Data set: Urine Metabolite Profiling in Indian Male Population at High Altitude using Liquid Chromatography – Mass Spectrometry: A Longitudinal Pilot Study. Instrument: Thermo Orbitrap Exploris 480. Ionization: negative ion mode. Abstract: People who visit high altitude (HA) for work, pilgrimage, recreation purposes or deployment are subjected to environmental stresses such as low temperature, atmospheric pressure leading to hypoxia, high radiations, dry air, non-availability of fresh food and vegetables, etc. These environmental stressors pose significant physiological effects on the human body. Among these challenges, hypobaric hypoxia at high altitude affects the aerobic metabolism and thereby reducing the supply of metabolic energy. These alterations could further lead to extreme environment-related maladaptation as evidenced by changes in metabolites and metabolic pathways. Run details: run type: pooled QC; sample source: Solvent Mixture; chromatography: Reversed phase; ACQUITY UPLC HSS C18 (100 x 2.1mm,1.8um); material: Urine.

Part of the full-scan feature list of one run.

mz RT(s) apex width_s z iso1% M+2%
337.1394 233 1.6e6 5 - - -
313.0918 234 6.8e6 6 1 17 -
782.2962 234 3.8e6 4 1 33 -
359.1559 234 2.7e6 5 1 16 -
216.0870 234 2.0e6 6 - - -
286.0380 234 1.7e6 5 - - -
587.2437 235 8.7e6 4 1 28 -
137.0240 235 6.4e6 4 - - -
274.0922 235 4.8e6 5 - - -
944.3481 235 2.5e6 4 - - -
573.1317 235 2.1e6 4 - - -
178.0503 236 7.7e6 26 - - -
318.0278 236 5.8e6 6 1 11 -
294.0643 236 5.5e6 5 1 10 -
113.0242 236 3.1e6 7 - - -
670.1603 236 2.7e6 5 - - -
574.0853 236 2.6e6 5 - - -
203.0012 236 2.3e6 6 - - -
239.9963 236 2.3e6 6 - - -
735.1844 236 2.0e6 4 1 37 -
404.0278 236 1.6e6 8 - - -
258.0068 237 8.9e6 4 1 8 -
327.0710 237 7.9e6 5 1 14 -
642.2494 237 6.2e6 4 1 31 -
175.0242 237 5.7e6 7 - - -
313.0554 237 5.2e6 7 1 18 -
236.0780 237 4.7e6 4 - - -
277.0013 237 3.9e6 6 1 13 -
234.9909 237 3.3e6 7 - - -
149.0240 237 2.9e6 9 - - -
276.0901 237 2.7e6 5 1 13 -
137.0240 238 7.2e6 6 1 9 -
380.1197 238 4.0e6 4 - - -
172.9908 238 2.1e6 6 - - -
355.0882 239 6.0e6 5 - - -
119.0347 239 5.1e6 14 - - -
246.0974 239 2.8e6 5 - - -
206.0451 239 2.8e6 5 - - -
730.2176 239 1.7e6 4 1 39 -
291.1076 240 2.1e6 5 - - -
162.0225 240 1.9e6 12 - - -
211.0829 241 1.0e7 4 1 8 -
217.1073 241 7.1e6 5 - - -
259.0748 241 3.6e6 6 - - -
623.1265 241 3.5e6 3 - - -
1153.4362 241 3.3e6 4 1 55 -
747.2330 241 2.5e6 3 1 44 -
288.1442 241 2.2e6 5 - - -
389.1076 241 2.1e6 7 - - -
145.0502 241 1.8e6 6 - - -
273.0970 242 3.6e6 5 - - -
374.1554 242 2.6e6 4 - - -
395.0274 242 2.3e6 5 - - -
295.1289 242 2.3e6 5 - - -
243.1229 242 1.9e6 5 - - -
346.0910 243 9.3e6 4 1 14 35
315.0711 243 9.2e6 5 1 14 -
308.0765 243 8.5e6 6 1 16 -
435.1393 243 3.8e6 5 1 18 -
370.1129 243 3.8e6 5 - - -
359.1558 243 1.9e6 5 - - -
258.0973 243 1.6e6 6 - - -
245.1133 244 1.4e7 6 1 10 -
668.2035 244 8.3e6 3 1 40 -
371.0969 244 6.3e6 6 - - -
304.0122 244 5.3e6 6 1 10 -
614.1928 244 4.7e6 4 - - -
572.1284 244 3.6e6 4 - - -
607.0954 244 2.5e6 5 - - -
271.1289 245 9.8e6 5 1 13 -
419.1543 245 9.6e6 18 1 31 -
619.0953 245 6.6e6 4 - - -
531.2223 245 4.9e6 4 1 27 -
665.1371 245 4.0e6 4 - - -
275.0221 245 3.9e6 12 1 12 -
607.1495 245 3.5e6 5 1 33 -
401.1073 245 3.3e6 6 1 27 -
333.0815 245 3.3e6 6 - - -
445.0971 245 3.2e6 5 - - -
549.1918 245 3.2e6 4 1 27 -
591.1004 245 2.8e6 4 - - -
184.0609 245 2.1e6 5 - - -
351.1283 245 1.9e6 5 - - -
257.1021 245 1.6e6 6 - - -
352.1024 245 1.6e6 4 - - -
646.2330 245 1.6e6 4 - - -
187.0605 246 6.2e6 4 - - -
455.0485 246 5.2e6 5 1 18 -
603.2022 246 4.7e6 5 - - -
635.1268 246 4.3e6 4 - - -
161.0813 246 3.3e6 4 - - -
777.2430 246 2.6e6 4 - - -
379.0631 246 2.3e6 6 - - -
661.1604 246 2.3e6 4 - - -
425.0382 246 2.2e6 4 - - -
144.0662 246 1.8e6 35 - - -
737.1522 246 1.7e6 4 - - -
236.0919 246 1.7e6 5 - - -
171.0657 247 3.1e6 6 - - -
685.1536 247 2.8e6 4 - - -
127.0762 247 2.3e6 4 - - -
279.0534 247 1.7e6 5 - - -
327.0645 248 7.3e6 5 1 12 -
143.0710 248 6.4e6 5 - - -
234.9732 248 6.2e6 5 - - -
198.0223 248 4.6e6 5 - - -
407.0274 248 3.8e6 5 1 19 -
586.0852 248 3.6e6 4 - - -
169.0500 248 1.9e6 8 - - -
387.0918 248 1.6e6 7 - - -
643.1290 249 4.5e6 4 1 30 -
272.1031 249 4.3e6 5 - - -
264.0901 249 3.6e6 5 - - -
618.1114 249 3.0e6 4 - - -
588.0950 249 2.4e6 4 - - -
354.0817 250 4.4e6 4 - - -
319.1387 250 3.3e6 5 - - -
360.1399 250 3.3e6 6 1 13 -
489.0260 250 2.7e6 4 - - -
195.0405 250 2.5e6 6 - - -
305.0803 250 2.5e6 5 - - -
245.1385 250 2.1e6 9 - - -
207.0768 250 1.9e6 5 - - -
157.0501 250 1.8e6 18 - - -
203.0554 250 1.7e6 6 - - -
300.1442 250 1.7e6 4 - - -
197.8071 251 1.4e7 5 - - -
195.8101 251 9.6e6 6 - - -
188.0922 251 9.0e6 5 - - -
355.0657 251 8.5e6 5 1 15 -
199.8042 251 6.1e6 6 - - -
393.1387 251 5.4e6 5 1 16 -
275.1126 251 5.3e6 5 - - -
186.9810 251 4.7e6 3 - - -
521.0522 251 4.4e6 4 1 20 -
327.0709 251 4.2e6 6 1 13 -
389.1068 251 4.1e6 8 1 15 -
180.0659 251 3.7e6 6 - - -
165.0426 251 3.1e6 5 - - -
457.1558 251 2.9e6 5 - - -
265.0818 251 2.8e6 4 - - -
415.1230 251 2.6e6 4 - - -
248.9701 251 2.5e6 23 - - -
187.0968 251 2.5e6 6 - - -
116.0351 251 2.3e6 5 - - -
342.1292 251 2.3e6 5 - - -
339.9789 251 2.1e6 4 - - -
169.0136 251 1.9e6 28 - - -
543.0339 251 1.6e6 4 - - -
335.0431 252 1.0e7 6 - - -
101.0606 252 3.7e6 8 - - -
197.0447 252 3.3e6 4 - - -
313.0918 252 3.1e6 5 - - -
616.0956 252 3.1e6 4 - - -
232.0276 252 2.6e6 6 - - -
403.1229 252 2.6e6 5 - - -
302.1234 252 2.4e6 4 - - -
524.0156 252 2.3e6 4 - - -
508.0209 252 2.3e6 4 - - -
326.9475 252 2.2e6 5 - - -
493.1559 252 2.0e6 7 - - -
175.0606 252 2.0e6 7 - - -
261.0218 252 2.0e6 4 - - -
566.1495 253 1.3e7 4 1 31 -
229.1185 253 7.9e6 5 1 10 -
392.0972 253 5.4e6 5 1 17 -
487.1009 253 5.3e6 4 1 20 -
373.0762 253 3.9e6 5 - - -
123.0447 253 3.3e6 6 - - -
508.1442 253 2.4e6 4 - - -
226.3897 253 2.1e6 7 - - -
455.0749 253 1.9e6 4 - - -
183.0291 253 1.7e6 6 - - -
394.1339 253 1.7e6 4 - - -
219.0865 253 1.7e6 4 - - -
399.0917 254 7.9e6 5 - - -
395.0274 254 4.4e6 5 - - -
371.0540 254 4.2e6 6 - - -
366.1292 254 3.2e6 5 - - -
247.9904 254 2.5e6 6 - - -
354.8860 254 1.9e6 5 - - -
568.1288 254 1.8e6 5 - - -
356.8832 254 1.6e6 5 - - -
212.0015 255 8.8e6 5 1 9 -
366.0816 255 8.0e6 5 1 17 -
233.1022 255 7.8e6 7 - - -
570.1808 255 7.1e6 4 - - -
258.0069 255 5.4e6 5 - - -
245.1134 255 4.2e6 5 - - -
368.0101 255 3.4e6 5 - - -
311.0874 255 3.3e6 4 - - -
361.1490 255 3.0e6 6 - - -
368.0973 255 3.0e6 5 - - -
227.1029 255 2.3e6 5 - - -
276.0901 255 2.3e6 4 - - -
219.1230 255 2.2e6 5 - - -
556.2011 255 2.1e6 4 1 35 -
411.0793 255 1.9e6 4 - - -
563.1505 255 1.7e6 3 - - -
112.9854 256 5.9e6 52 - - -
